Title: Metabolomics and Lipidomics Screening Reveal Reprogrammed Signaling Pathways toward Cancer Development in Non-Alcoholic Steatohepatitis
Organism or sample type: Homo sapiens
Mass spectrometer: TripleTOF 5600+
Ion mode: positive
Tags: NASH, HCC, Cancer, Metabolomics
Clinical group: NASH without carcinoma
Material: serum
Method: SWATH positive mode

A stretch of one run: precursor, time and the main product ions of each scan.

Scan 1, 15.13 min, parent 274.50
149.0218,"100"  145.0996,"48"  256.2972,"23"  150.0252,"13"  205.0843,"9"
146.1041,"6"  197.1290,"5"  131.0841,"4"  169.1011,"4"  251.1971,"4"
257.3006,"4"  121.0271,"4"  253.1900,"4"  147.1143,"3"  185.1325,"3"
239.1565,"3"  129.0690,"3"  130.0751,"3"

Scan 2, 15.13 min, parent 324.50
312.3238,"100"  314.3366,"97"  300.2012,"81"  237.1080,"41"  209.1156,"38"
112.8935,"31"  317.1164,"28"  311.1806,"27"  313.3330,"27"  299.1974,"22"
145.1026,"22"  301.2074,"22"  146.1035,"21"  309.2044,"18"  306.1823,"15"
312.1724,"14"  315.3365,"14"  307.1908,"14"  157.0993,"14"  287.2086,"13"
133.0947,"12"  321.1376,"12"  197.9248,"12"  271.2083,"12"  297.2095,"12"
307.2359,"11"  305.1620,"11"  267.1241,"11"  135.1132,"10"  114.8919,"10"
131.0834,"10"  173.0965,"9"  285.1906,"9"  305.2235,"9"  207.1695,"9"

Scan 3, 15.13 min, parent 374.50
105.0705,"100"  371.2543,"82"  353.2476,"82"  357.2761,"53"  354.2459,"38"
149.0231,"34"  121.0646,"33"  335.2338,"29"  177.1275,"28"  129.0564,"24"
193.1206,"19"  372.2638,"19"  351.1925,"19"  317.2235,"18"  159.1193,"15"
112.8969,"14"  147.1158,"14"  97.0655,"14"  259.1674,"13"  355.0723,"13"
358.2891,"13"  147.0660,"13"  145.1026,"13"  356.2661,"12"  191.1358,"12"
133.1025,"12"  279.1687,"11"  175.1121,"11"  119.0502,"11"  358.2373,"11"
171.1169,"10"  367.3259,"10"  257.1911,"10"  201.1234,"10"  363.2074,"10"
341.0912,"9"

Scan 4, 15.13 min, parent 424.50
387.1811,"100"  409.1620,"88"  105.0706,"45"  267.1235,"40"  121.0649,"39"
388.1867,"29"  419.2479,"24"  410.1699,"21"  357.2789,"21"  415.2837,"18"
285.1324,"13"  341.1991,"11"  147.0648,"11"  389.2678,"11"  383.2615,"11"
112.8966,"8"  397.2622,"8"  415.2068,"7"  411.1660,"7"  406.2952,"7"
358.2818,"7"  129.0533,"7"  375.2906,"6"  422.2556,"6"  420.2384,"6"
185.1190,"6"  119.0502,"6"  414.2909,"6"  355.2592,"6"  412.2639,"5"
268.1268,"5"  369.1608,"5"  408.2460,"5"  171.1381,"5"  281.1029,"5"
114.8935,"5"

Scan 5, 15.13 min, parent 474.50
341.0151,"100"  445.1199,"84"  446.1213,"58"  429.0902,"47"  471.2845,"42"
411.2446,"38"  369.1251,"37"  342.0177,"37"  112.8964,"36"  453.2122,"34"
467.2960,"32"  281.0486,"31"  458.2323,"31"  147.0679,"30"  412.2654,"29"
430.0938,"29"  184.0753,"29"  457.2564,"28"  471.2069,"27"  338.6855,"27"
451.2068,"26"  464.1417,"26"  462.2958,"26"  447.1227,"25"  221.0852,"25"
343.0222,"23"  207.0312,"21"  461.1733,"21"  461.2785,"21"  459.2594,"21"
466.3630,"21"  463.3092,"21"  458.3331,"20"  262.7562,"20"  413.3136,"20"
457.2261,"19"

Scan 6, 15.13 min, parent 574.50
562.3171,"100"  563.3316,"60"  565.2714,"54"  555.2111,"53"  564.3294,"45"
559.2972,"43"  569.2789,"38"  572.3804,"37"  553.3300,"36"  570.2910,"34"
359.2977,"32"  221.0856,"32"  400.2868,"31"  571.3350,"31"  371.1136,"30"
552.3824,"26"  112.8935,"25"  567.3970,"25"  564.3738,"24"  425.1421,"24"
184.0750,"24"  560.3336,"23"  571.2933,"22"  561.4376,"21"  557.2194,"21"
336.6854,"21"  552.2953,"21"  554.3013,"21"  551.2884,"21"  262.7567,"21"
568.2697,"20"  567.1713,"20"  560.2850,"20"  212.8429,"20"  558.3072,"20"
244.7850,"19"

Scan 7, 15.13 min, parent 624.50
610.1841,"100"  355.0708,"76"  611.1893,"57"  612.1966,"38"  356.0737,"26"
221.0835,"22"  614.1815,"17"  357.0659,"17"  613.3315,"17"  613.1819,"16"
281.0528,"14"  267.0030,"12"  400.9899,"11"  299.2055,"11"  612.4094,"10"
619.4064,"9"  358.0689,"8"  610.3546,"8"  282.0541,"7"  617.4592,"6"
611.3062,"6"  603.3914,"6"  334.6910,"6"  147.0686,"6"  603.5024,"6"
296.1078,"6"  614.4415,"5"  604.4657,"5"  577.1221,"5"  336.7035,"5"
415.0457,"5"

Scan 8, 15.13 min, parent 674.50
355.1666,"100"  429.0888,"72"  355.0708,"38"  341.0233,"32"  671.3445,"32"
669.2474,"31"  656.2216,"28"  356.1685,"26"  299.2007,"24"  654.3392,"23"
431.0886,"22"  430.0987,"22"  342.0183,"21"  425.1458,"21"  353.1507,"20"
657.3710,"19"  356.0714,"18"  357.1647,"18"  112.8975,"18"  668.3284,"18"
668.4065,"18"  657.2740,"18"  658.3078,"18"  667.3828,"17"  652.4293,"17"
655.3391,"16"  672.3564,"14"  660.2836,"14"  661.4885,"13"  660.4131,"13"
659.3871,"13"  658.3903,"13"  653.3595,"13"  426.1369,"13"  281.0469,"13"

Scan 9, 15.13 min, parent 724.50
703.5752,"100"  184.0731,"64"  425.1408,"46"  704.5752,"35"  409.1642,"35"
705.5891,"25"  721.3386,"23"  682.4517,"22"  708.4352,"19"  714.3947,"15"
431.2559,"15"  112.8969,"14"  710.2896,"14"  706.3019,"14"  717.2518,"13"
715.3052,"13"  721.4604,"13"  709.3554,"13"  704.3912,"12"  720.4318,"11"
712.3367,"11"  711.4078,"11"  707.3268,"11"  415.2841,"11"  716.3394,"11"
713.4180,"11"  701.3183,"11"  426.1379,"10"  521.1276,"10"  411.1657,"9"
702.5638,"8"  355.1667,"8"  722.3199,"8"  715.3538,"8"

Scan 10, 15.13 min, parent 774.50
409.1606,"100"  759.2281,"67"  758.2169,"49"  425.1339,"44"  761.3967,"39"
184.0703,"34"  760.6241,"34"  760.2029,"29"  757.3554,"25"  410.1636,"25"
770.4482,"24"  389.2656,"22"  769.4033,"22"  761.2166,"21"  753.3649,"21"
281.0493,"19"  429.0836,"18"  734.3671,"17"  763.5200,"17"  762.3940,"16"
758.5681,"16"  764.3566,"14"  762.5781,"14"  112.8926,"13"  770.3228,"12"
760.5363,"12"  766.5173,"12"  756.3232,"12"  411.2459,"12"  415.0262,"11"
763.2050,"11"  468.5614,"11"  221.0868,"11"  387.1702,"10"  504.1067,"10"
470.5711,"10"

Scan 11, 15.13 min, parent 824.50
425.1317,"100"  427.2214,"49"  812.4737,"45"  409.1659,"43"  426.1464,"36"
822.5612,"36"  410.1660,"35"  806.5778,"33"  816.4819,"33"  820.8868,"29"
820.3276,"29"  815.4539,"29"  804.5499,"29"  813.3255,"28"  807.5565,"28"
810.5826,"27"  415.2784,"27"  808.5114,"26"  801.4169,"26"  813.5404,"25"
818.4905,"24"  416.2150,"24"  819.5915,"24"  690.3943,"23"  431.2555,"22"
813.4931,"22"  805.2659,"21"  810.9454,"21"  803.3427,"21"  428.2233,"21"
748.4482,"20"

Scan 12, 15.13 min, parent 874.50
859.2803,"100"  425.1440,"69"  853.7412,"66"  870.3572,"62"  856.5057,"61"
872.9243,"52"  702.3466,"51"  855.7023,"51"  417.2312,"50"  248.1194,"47"
862.4976,"46"  872.3205,"46"  870.7053,"46"  867.3166,"46"  866.5848,"46"
120.0798,"45"  858.4879,"44"  548.4987,"43"  705.4877,"42"  618.4388,"41"
416.2147,"41"  866.4351,"41"  604.4858,"39"  777.4172,"39"  853.4296,"39"
859.3994,"39"  756.5485,"38"  814.8826,"38"  556.2755,"37"  762.9049,"36"
528.5720,"36"  664.4972,"36"  864.0756,"36"  852.4520,"36"  684.4762,"34"
759.4490,"34"

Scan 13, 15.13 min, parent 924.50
416.2188,"100"  903.4185,"77"  906.2551,"75"  702.3314,"73"  694.3775,"68"
922.5291,"68"  794.3214,"67"  905.4723,"67"  766.3511,"66"  752.3438,"56"
907.2895,"56"  914.5850,"54"  908.2520,"54"  853.4032,"53"  915.7784,"52"
248.1267,"52"  750.3580,"51"  919.7885,"50"  826.2742,"49"  912.2263,"46"
910.4016,"46"  886.3683,"46"  866.2439,"45"  916.1759,"41"  903.5055,"41"
336.7010,"41"  692.3536,"40"  914.5052,"39"  918.6782,"39"  706.3450,"36"
921.1882,"36"  120.0813,"36"  768.3339,"36"

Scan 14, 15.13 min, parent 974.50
416.2144,"100"  972.9976,"93"  954.5992,"84"  944.4504,"71"  967.2214,"67"
966.1689,"62"  918.1669,"55"  969.1988,"51"  703.3513,"51"  970.4333,"47"
962.1078,"46"  951.7842,"46"  902.2141,"42"  768.3207,"41"  968.5878,"41"
952.0936,"41"  248.1165,"41"  900.2368,"40"  702.3281,"39"  684.3358,"39"
969.5726,"39"  970.1246,"39"  953.3882,"38"  957.2031,"36"  956.1678,"36"
706.3169,"35"  815.4083,"33"  694.3772,"33"  916.1947,"32"  376.1851,"32"
120.0795,"32"

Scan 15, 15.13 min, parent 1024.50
416.2079,"100"  1003.4479,"97"  1013.6575,"83"  1010.0413,"82"  702.3411,"80"
1008.5627,"73"  1010.2794,"58"  1009.3376,"58"  1019.0752,"52"  1013.8584,"50"
1005.4811,"49"  1009.6010,"45"  1022.0694,"41"  1006.0995,"41"  1014.4445,"41"
1004.4971,"41"  288.1583,"40"  932.1849,"40"  1012.5308,"39"  1013.4537,"39"
1019.3306,"38"

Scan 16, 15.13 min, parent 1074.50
416.2119,"100"  1060.5712,"93"  964.0706,"60"  702.3597,"58"  1060.3246,"54"
1052.0447,"54"  1059.3369,"44"  1070.5646,"44"  1051.1010,"44"  1051.3479,"44"
1067.8955,"44"  1054.8052,"44"  1072.1824,"39"  1059.6085,"39"  1052.3496,"39"
1047.4763,"37"  1072.0509,"34"  1066.0956,"34"  1061.0687,"34"  1060.0601,"34"
1050.8365,"34"  288.1591,"33"  937.6168,"32"  1055.1481,"32"  417.2140,"31"

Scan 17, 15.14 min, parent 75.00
59.0480,"100"  61.0344,"16"  69.0445,"13"  73.0644,"12"  53.0004,"9"
53.0394,"7"  65.0354,"7"  72.0440,"6"  58.0647,"6"  72.0768,"6"
60.0810,"6"  60.0546,"5"  70.0626,"5"  56.0555,"4"  70.0410,"3"
50.0150,"3"

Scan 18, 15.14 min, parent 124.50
118.0877,"100"  58.0657,"62"  59.0501,"34"  59.0729,"21"  73.0651,"20"
65.0393,"19"  121.0318,"10"  77.0382,"9"  122.0998,"7"  72.0814,"7"
93.0638,"7"  91.0549,"6"  79.0537,"6"  60.0442,"6"  70.0670,"5"
56.0509,"5"  103.0564,"5"  86.0723,"5"  114.0917,"4"  109.0155,"4"
119.0939,"4"  117.0677,"4"  69.0365,"4"  108.0815,"4"  109.0940,"4"
106.0643,"4"  92.0493,"4"  55.0572,"4"  120.0815,"4"  121.0865,"4"
53.0373,"4"  112.8971,"3"  69.0693,"3"  64.9270,"3"  97.0758,"3"

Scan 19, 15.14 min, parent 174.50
158.1560,"100"  149.0230,"88"  135.0433,"63"  170.0966,"40"  73.0651,"36"
152.1442,"34"  105.0715,"34"  107.0504,"33"  59.0504,"32"  91.0553,"32"
135.1040,"32"  156.0849,"29"  117.0613,"27"  120.0807,"25"  55.0546,"25"
143.0745,"24"  77.0396,"23"  133.0645,"22"  84.9600,"22"  115.0559,"22"
121.0268,"19"  65.0397,"19"  130.0717,"18"  89.0609,"17"  93.0616,"17"
79.0547,"17"  172.1713,"16"  112.8949,"16"  103.0539,"16"  136.0468,"16"
159.1630,"16"  67.0552,"15"  147.0720,"15"  163.1145,"15"  58.0682,"15"
171.1014,"15"

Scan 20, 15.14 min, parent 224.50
149.0218,"100"  205.1576,"57"  159.0644,"31"  165.0535,"30"  220.1817,"19"
209.1529,"19"  222.1137,"18"  91.0518,"18"  217.1089,"18"  177.0527,"17"
145.0990,"15"  93.0679,"14"  206.1618,"14"  133.0986,"14"  161.0975,"13"
129.0673,"13"  207.1618,"12"  121.0258,"12"  217.1538,"12"  202.1122,"12"
219.1738,"12"  77.0364,"12"  131.1089,"11"  203.1410,"11"  141.0019,"11"
175.1494,"11"  69.0687,"11"  73.0638,"10"  157.0985,"8"  208.1427,"8"
173.0778,"8"  95.0831,"8"  112.8972,"8"  177.1255,"8"  137.0963,"8"
178.1242,"7"

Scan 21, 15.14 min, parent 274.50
149.0231,"100"  145.1015,"28"  256.2989,"17"  150.0275,"10"  205.0848,"6"
169.1021,"4"  201.0483,"4"  270.2832,"4"  121.0279,"3"  197.1311,"3"

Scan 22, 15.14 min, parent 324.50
300.2040,"100"  312.3255,"62"  314.3387,"54"  209.1163,"37"  315.3481,"28"
112.8946,"26"  237.1109,"24"  301.2108,"23"  146.1064,"22"  311.1885,"21"
321.1455,"16"  313.2202,"14"  313.3311,"13"  306.1838,"13"  145.1016,"13"
300.3292,"13"  159.1117,"12"  114.8927,"11"  277.2220,"11"  163.1113,"11"
302.2103,"10"  157.1026,"10"  133.0952,"10"  255.1232,"10"  131.0820,"10"
271.2026,"10"  305.2839,"9"  299.1972,"9"  317.2091,"9"  263.2223,"9"
143.0837,"9"  98.9845,"9"  301.1394,"8"  267.1260,"8"  187.0975,"8"
287.2053,"8"

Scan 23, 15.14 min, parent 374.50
105.0709,"100"  357.2812,"88"  353.2491,"67"  371.2583,"61"  335.2395,"35"
354.2539,"31"  149.0243,"22"  358.2877,"21"  365.1663,"21"  121.0628,"20"
259.1714,"18"  351.1901,"16"  355.1746,"16"  372.2601,"16"  368.2818,"16"
317.2191,"15"  371.1034,"15"  177.1289,"15"  106.0750,"14"  267.1212,"14"
193.1234,"13"  119.0510,"13"  159.1169,"12"  369.1814,"12"  357.0706,"12"
147.0688,"11"  353.1899,"10"  129.0565,"10"  112.8958,"10"  181.1197,"10"
355.2519,"10"  361.2242,"9"  356.1733,"9"  97.0645,"9"  297.2331,"8"
359.2464,"8"

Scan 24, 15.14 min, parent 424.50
409.1638,"100"  387.1823,"73"  105.0695,"42"  357.2811,"39"  267.1225,"36"
121.0656,"33"  410.1654,"32"  388.1835,"23"  415.2807,"17"  419.2394,"15"
147.0647,"12"  404.2106,"10"  341.1992,"10"  411.1679,"10"  285.1340,"9"
358.2884,"9"  419.2754,"8"  375.2859,"8"  185.1208,"7"  323.1886,"7"
129.0550,"7"  422.2576,"7"  401.2211,"7"  112.8954,"6"  389.2706,"6"
119.0832,"6"  268.1268,"6"  416.2832,"5"  281.1020,"5"  383.2664,"5"
407.2213,"5"  415.2010,"5"  397.2594,"5"  219.1742,"5"  420.2962,"5"
207.0354,"5"

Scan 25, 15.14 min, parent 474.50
341.0166,"100"  429.0854,"83"  445.1220,"77"  457.2282,"49"  459.1804,"45"
469.2128,"43"  446.1129,"43"  221.0837,"39"  369.1265,"38"  453.2311,"36"
430.0872,"34"  460.2370,"33"  447.1123,"33"  343.0158,"32"  112.8958,"31"
342.0167,"30"  415.2932,"29"  455.3260,"28"  471.2843,"27"  147.0650,"26"
458.2652,"26"  466.2413,"25"  459.2878,"24"  413.3059,"23"  472.2862,"22"
184.0703,"20"  411.2438,"20"  431.0835,"19"  462.2968,"19"  454.1986,"19"
453.1466,"19"  462.1612,"18"  463.3153,"18"  453.1984,"17"  320.7090,"17"
471.2162,"17"

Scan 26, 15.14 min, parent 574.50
562.3320,"100"  564.3524,"86"  567.2733,"83"  565.2755,"73"  570.3089,"66"
569.2845,"64"  571.2647,"64"  572.3011,"57"  563.3128,"52"  553.2443,"50"
221.0814,"48"  558.5067,"44"  568.3478,"42"  555.3337,"41"  425.1389,"36"
561.3337,"34"  112.8978,"34"  568.1943,"33"  560.3311,"31"  559.1643,"31"
551.2660,"29"  553.3622,"27"  338.6865,"27"  571.3992,"26"  569.1844,"26"
552.4059,"26"  555.2426,"24"  554.3626,"24"  114.8942,"23"  535.3198,"23"
527.2966,"23"  570.3668,"23"  336.6838,"21"

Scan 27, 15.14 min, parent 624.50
610.1904,"100"  355.0736,"63"  611.1876,"52"  612.1839,"47"  356.0706,"23"
611.3436,"19"  613.1903,"17"  221.0835,"15"  601.2035,"14"  619.3882,"14"
614.1746,"12"  613.3163,"12"  281.0520,"12"  357.0688,"11"  266.9984,"11"
603.2370,"10"  600.2925,"10"  610.3978,"9"  620.3769,"9"  400.9813,"9"
295.1007,"8"  621.3728,"8"  222.0854,"8"  299.2052,"8"  112.8967,"8"
606.3085,"8"  147.0675,"7"  615.2451,"7"  609.3963,"7"  612.3655,"7"
603.1451,"7"  619.3312,"7"  608.3445,"7"  603.3641,"7"  282.0488,"6"
622.3896,"6"

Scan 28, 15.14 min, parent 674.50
355.1634,"100"  669.3614,"61"  341.0140,"57"  671.3120,"56"  355.0732,"49"
409.1596,"47"  430.0893,"47"  429.0905,"42"  668.3640,"41"  353.1416,"40"
651.2436,"38"  657.3735,"34"  670.3845,"33"  657.3062,"33"  112.8941,"32"
356.1595,"30"  656.3508,"29"  472.5722,"28"  431.0872,"26"  671.3708,"24"
665.3948,"24"  660.3187,"24"  336.6928,"23"  184.0740,"23"  281.0559,"22"
397.1131,"21"  221.0811,"21"  654.4467,"21"  655.0392,"21"  653.4254,"21"
658.3781,"20"  652.3519,"20"  663.3973,"19"  356.0632,"18"

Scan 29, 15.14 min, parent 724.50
703.5620,"100"  184.0713,"77"  704.5652,"68"  425.1335,"43"  409.1565,"42"
711.2617,"29"  431.2583,"26"  415.2835,"21"  708.3401,"20"  432.2562,"19"
682.4332,"19"  718.4552,"19"  709.3260,"18"  707.4524,"17"  701.3655,"17"
715.2795,"15"  349.1366,"14"  703.3511,"14"  112.8958,"12"  722.3765,"12"
718.1771,"12"  710.3252,"12"  704.3767,"12"  702.3588,"12"  416.2790,"12"
671.2693,"11"  433.2568,"11"  712.4636,"11"  706.5864,"10"  717.4115,"10"
712.2214,"10"  710.4888,"10"  710.8125,"10"  706.2949,"10"  683.4671,"10"
604.4700,"9"

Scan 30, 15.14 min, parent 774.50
409.1636,"100"  758.2249,"77"  184.0739,"69"  760.5828,"60"  759.2253,"55"
761.3904,"36"  760.9590,"33"  758.5629,"29"  410.1710,"29"  764.3718,"27"
763.2275,"26"  760.2167,"26"  756.4497,"26"  768.5068,"25"  752.3729,"24"
425.1432,"24"  772.2869,"22"  769.4102,"22"  751.4947,"22"  752.3009,"22"
389.2714,"21"  411.2554,"21"  759.5868,"18"  762.2261,"17"  761.5907,"17"
759.4431,"17"  767.5623,"16"  767.1343,"15"  764.5472,"15"  769.4861,"15"
768.5910,"15"

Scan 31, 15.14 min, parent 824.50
425.1367,"100"  426.1413,"37"  816.4827,"29"  409.1639,"28"  427.2275,"26"
808.5796,"24"  787.4499,"20"  806.5644,"18"  415.2829,"17"  810.5124,"17"
431.2523,"17"  818.4681,"16"  822.5111,"15"  184.0724,"12"  812.9645,"12"
803.4158,"12"  800.5181,"12"  700.3817,"12"  759.3903,"12"  811.3116,"11"
813.5074,"11"  802.4620,"11"  804.9714,"11"  428.2265,"11"  801.3684,"10"
416.2102,"10"  680.4230,"10"  821.4574,"10"  815.4508,"10"  802.2772,"10"
811.6040,"9"  690.4186,"9"  120.0812,"9"  410.1600,"9"  817.4143,"8"
820.5520,"8"

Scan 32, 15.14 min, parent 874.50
859.2794,"100"  856.9583,"71"  416.2161,"68"  678.3957,"66"  871.4354,"62"
871.5386,"62"  862.4156,"61"  872.4685,"57"  874.5025,"54"  780.4044,"53"
860.4178,"51"  136.0757,"47"  120.0793,"46"  853.2252,"46"  856.4371,"46"
853.4686,"46"  850.5354,"46"  326.1582,"44"  860.2596,"44"  853.3508,"41"
248.1270,"39"  472.5681,"38"  684.3399,"36"  527.2220,"36"  854.1931,"36"
112.8943,"35"  826.4606,"35"

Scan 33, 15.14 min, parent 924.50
416.2078,"100"  921.5125,"93"  905.4481,"84"  922.0512,"82"  920.4869,"79"
915.4057,"69"  676.4039,"68"  645.3100,"62"  907.4488,"61"  906.2557,"57"
913.4875,"56"  698.3674,"55"  921.3421,"53"  120.0784,"53"  766.3055,"51"
702.3359,"51"  911.2317,"50"  696.3788,"49"  919.4913,"47"  902.4761,"47"
684.3281,"45"  668.3159,"45"  824.2536,"43"  916.8083,"42"  910.7422,"42"
909.2863,"42"  695.3441,"41"  878.2679,"41"  921.7290,"40"  816.4230,"40"
910.5376,"40"  909.8985,"40"  904.1908,"39"  798.4338,"39"  796.2805,"39"
690.3896,"39"

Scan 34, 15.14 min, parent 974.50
416.2116,"100"  702.3618,"90"  952.4288,"77"  898.1940,"54"  972.1311,"44"
972.8902,"43"  962.1559,"42"  950.5557,"42"  951.1680,"40"  967.1151,"39"
967.5304,"39"  945.4716,"38"  967.4467,"37"  972.6747,"35"  949.1020,"35"
856.2308,"30"  972.3112,"28"  972.4120,"28"  971.7632,"28"  963.7022,"28"
960.1965,"28"  954.7856,"28"  913.2883,"27"  968.7720,"27"  950.5170,"26"
886.2671,"25"

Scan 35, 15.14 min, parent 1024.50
416.2127,"100"  702.3473,"53"  1008.3541,"48"  1007.8743,"48"  1014.0550,"46"
1010.0623,"43"  1013.4332,"34"  816.4391,"32"  1006.5250,"30"  1002.5283,"30"
1018.8237,"29"  1019.8262,"28"  1018.0385,"28"  556.2722,"26"  1014.5095,"25"
1021.5628,"25"  1020.6110,"25"  1012.1368,"24"

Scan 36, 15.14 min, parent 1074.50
1050.5858,"100"  1054.5997,"95"  1059.5625,"71"  1050.4763,"68"  416.2156,"65"
1052.1039,"63"  1060.3414,"63"  1057.3990,"63"  1056.6981,"61"  1051.0767,"58"
1051.5842,"55"  1055.5538,"52"  556.2999,"52"  702.3600,"52"  992.1230,"49"
1065.0750,"47"  1062.2723,"47"  703.3723,"47"  1058.8901,"47"  1055.3311,"47"
1053.7534,"47"  288.1527,"45"  1051.1390,"45"  1066.6172,"42"  1060.8889,"42"
1056.9078,"42"  1052.6332,"42"  1067.5906,"40"  1055.8591,"40"

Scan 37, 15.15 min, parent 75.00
59.0505,"100"  53.0026,"24"  69.0436,"23"  60.0506,"18"  61.0392,"9"
55.0554,"9"  53.0391,"9"  72.0807,"6"  72.0430,"6"  60.0831,"5"
58.0265,"4"

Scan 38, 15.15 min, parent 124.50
118.0853,"100"  58.0647,"59"  59.0486,"29"  59.0715,"24"  65.0380,"18"
73.0652,"16"  119.0911,"12"  121.0277,"11"  72.0787,"8"  70.0638,"7"
77.0380,"7"  122.0940,"7"  69.0687,"7"  114.0898,"6"  117.0587,"6"
67.0529,"5"  106.0662,"5"  57.0675,"5"  55.0535,"5"  71.0694,"5"
79.0544,"4"  120.0832,"4"  93.0632,"4"  78.0370,"4"  91.0531,"4"
122.0535,"4"  60.0506,"4"  109.0113,"4"  80.0477,"3"

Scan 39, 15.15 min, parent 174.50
158.1528,"100"  149.0210,"51"  135.0420,"44"  84.9582,"35"  107.0497,"33"
105.0708,"30"  73.0651,"29"  130.0645,"24"  135.1009,"23"  91.0552,"23"
89.0589,"22"  107.0858,"19"  163.0380,"19"  162.1089,"18"  161.0886,"16"
65.0397,"15"  152.1365,"15"  117.0602,"15"  150.0282,"14"  133.0650,"14"
136.0488,"13"  112.8968,"13"  102.0896,"13"  55.0534,"13"  57.0691,"13"
151.1072,"13"  156.0783,"12"  170.1005,"12"  167.0891,"12"  77.0390,"12"
144.0722,"11"  79.0540,"11"  131.0830,"11"  94.0650,"11"  164.1304,"11"
121.0267,"10"

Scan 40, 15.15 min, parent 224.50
149.0226,"100"  205.1590,"29"  159.0654,"28"  93.0709,"22"  165.0545,"21"
220.1802,"17"  215.1507,"14"  73.0652,"14"  95.0848,"13"  91.0553,"13"
222.1141,"13"  77.0401,"13"  79.0552,"13"  177.0552,"12"  158.0287,"12"
207.0269,"12"  177.1310,"11"  173.0836,"11"  207.1684,"10"  175.1451,"10"
55.0559,"10"  209.1530,"10"  57.0708,"10"  206.1593,"10"  140.9980,"9"
129.0693,"9"  217.1571,"9"  214.0885,"9"  206.1198,"8"  81.0696,"8"
147.1179,"8"  166.0565,"8"  209.1028,"8"  69.0711,"8"  150.0274,"8"
119.0521,"7"
